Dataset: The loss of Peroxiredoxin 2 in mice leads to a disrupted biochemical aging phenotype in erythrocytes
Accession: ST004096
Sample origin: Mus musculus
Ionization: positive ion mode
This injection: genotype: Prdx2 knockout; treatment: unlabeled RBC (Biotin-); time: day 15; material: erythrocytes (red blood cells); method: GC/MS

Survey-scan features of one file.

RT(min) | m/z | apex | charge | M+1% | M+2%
6.43 | 140.0 | 1.0e5 | - | - | -
6.43 | 66.2 | 9.5e4 | - | - | -
6.44 | 216.2 | 1.3e5 | - | - | -
6.44 | 59.2 | 8.9e4 | - | - | -
6.45 | 83.2 | 9.0e4 | - | - | -
6.46 | 96.1 | 2.3e5 | - | - | -
6.46 | 111.2 | 2.2e5 | - | - | -
6.46 | 82.1 | 2.1e5 | - | - | -
6.46 | 58.1 | 2.0e5 | - | - | -
6.46 | 84.1 | 2.0e5 | - | - | -
6.46 | 97.1 | 1.6e5 | - | - | -
6.46 | 70.1 | 1.5e5 | - | - | -
6.46 | 57.2 | 1.1e5 | - | - | -
6.46 | 126.0 | 7.6e4 | - | - | -
6.46 | 81.1 | 7.4e4 | - | - | -
6.46 | 193.2 | 7.4e4 | - | - | -
6.46 | 71.3 | 6.8e4 | - | - | -
6.46 | 78.1 | 6.8e4 | - | - | -
6.46 | 52.1 | 6.4e4 | - | - | -
6.46 | 68.1 | 2.3e5 | - | - | -
6.46 | 195.2 | 2.0e5 | - | - | -
6.46 | 209.1 | 1.8e5 | 1 | 17 | -
6.46 | 54.1 | 1.8e5 | - | - | -
6.46 | 55.1 | 1.6e5 | - | - | -
6.46 | 110.2 | 1.6e5 | - | - | -
6.46 | 429.2 | 1.5e5 | - | - | -
6.46 | 324.9 | 1.4e5 | - | - | -
6.46 | 95.2 | 1.2e5 | - | - | -
6.46 | 223.3 | 1.1e5 | - | - | -
6.46 | 430.2 | 1.0e5 | 1 | 44 | 16
6.46 | 167.2 | 9.9e4 | - | - | -
6.46 | 76.1 | 9.7e4 | - | - | -
6.47 | 342.1 | 1.7e5 | - | - | -
6.47 | 67.3 | 1.2e5 | - | - | -
6.47 | 325.2 | 1.1e5 | - | - | -
6.47 | 343.1 | 8.4e4 | - | - | -
6.47 | 206.3 | 8.4e4 | - | - | -
6.49 | 57.1 | 7.7e4 | - | - | -
6.49 | 71.2 | 6.9e4 | - | - | -
6.49 | 341.3 | 6.4e4 | - | - | -
6.50 | 173.1 | 1.2e5 | - | - | -
6.50 | 59.1 | 9.5e4 | - | - | -
6.50 | 249.1 | 8.4e4 | - | - | -
6.50 | 117.2 | 6.5e4 | - | - | -
6.50 | 248.2 | 2.5e5 | - | - | -
6.50 | 86.0 | 1.6e5 | - | - | -
6.50 | 133.1 | 1.3e5 | - | - | -
6.50 | 100.0 | 1.0e5 | - | - | -
6.50 | 149.0 | 8.6e4 | - | - | -
6.50 | 101.0 | 8.5e4 | - | - | -
6.50 | 276.3 | 7.8e4 | - | - | -
6.51 | 116.1 | 8.5e4 | - | - | -
6.53 | 86.2 | 1.2e5 | - | - | -
6.53 | 205.5 | 7.5e4 | - | - | -
6.54 | 77.0 | 3.0e5 | - | - | -
6.54 | 125.1 | 2.9e5 | - | - | -
6.54 | 140.1 | 2.4e5 | - | - | -
6.54 | 97.0 | 2.1e5 | - | - | -
6.54 | 281.2 | 2.0e5 | - | - | -
6.54 | 69.1 | 1.9e5 | - | - | -
6.54 | 56.2 | 1.7e5 | - | - | -
6.54 | 96.0 | 1.6e5 | - | - | -
6.54 | 98.1 | 1.4e5 | - | - | -
6.54 | 253.2 | 1.3e5 | - | - | -
6.54 | 111.0 | 9.6e4 | - | - | -
6.54 | 170.1 | 8.4e4 | - | - | -
6.54 | 58.2 | 8.1e4 | - | - | -
6.54 | 177.2 | 7.8e4 | - | - | -
6.54 | 141.2 | 7.2e4 | - | - | -
6.54 | 104.1 | 7.0e4 | - | - | -
6.54 | 162.9 | 6.7e4 | - | - | -
6.54 | 95.1 | 6.6e4 | - | - | -
6.54 | 54.2 | 6.3e4 | - | - | -
6.54 | 169.1 | 8.4e4 | - | - | -
6.54 | 124.1 | 8.1e4 | - | - | -
6.54 | 82.2 | 8.0e4 | - | - | -
6.54 | 84.2 | 7.3e4 | - | - | -
6.54 | 193.2 | 6.6e4 | - | - | -
6.55 | 68.2 | 1.0e5 | - | - | -
6.55 | 280.9 | 9.3e4 | - | - | -
6.55 | 146.2 | 8.6e4 | - | - | -
6.55 | 71.3 | 8.1e4 | - | - | -
6.55 | 148.1 | 1.7e5 | - | - | -
6.56 | 146.6 | 2.1e5 | - | - | -
6.56 | 149.1 | 9.3e4 | - | - | -
6.56 | 145.5 | 7.5e4 | - | - | -
6.56 | 247.2 | 7.4e4 | 1 | 22 | -
6.59 | 208.1 | 1.4e5 | - | - | -
6.59 | 206.3 | 8.9e4 | - | - | -
6.60 | 146.5 | 1.1e5 | - | - | -
6.62 | 66.1 | 7.2e4 | - | - | -
6.62 | 149.3 | 6.9e4 | - | - | -
6.62 | 192.0 | 6.9e4 | - | - | -
6.62 | 193.2 | 6.3e4 | - | - | -
6.65 | 192.2 | 9.4e4 | - | - | -
6.65 | 298.9 | 6.5e4 | - | - | -
6.65 | 281.1 | 1.9e5 | - | - | -
6.65 | 466.2 | 9.1e4 | - | - | -
6.65 | 72.1 | 8.3e4 | - | - | -
6.65 | 282.2 | 7.7e4 | - | - | -
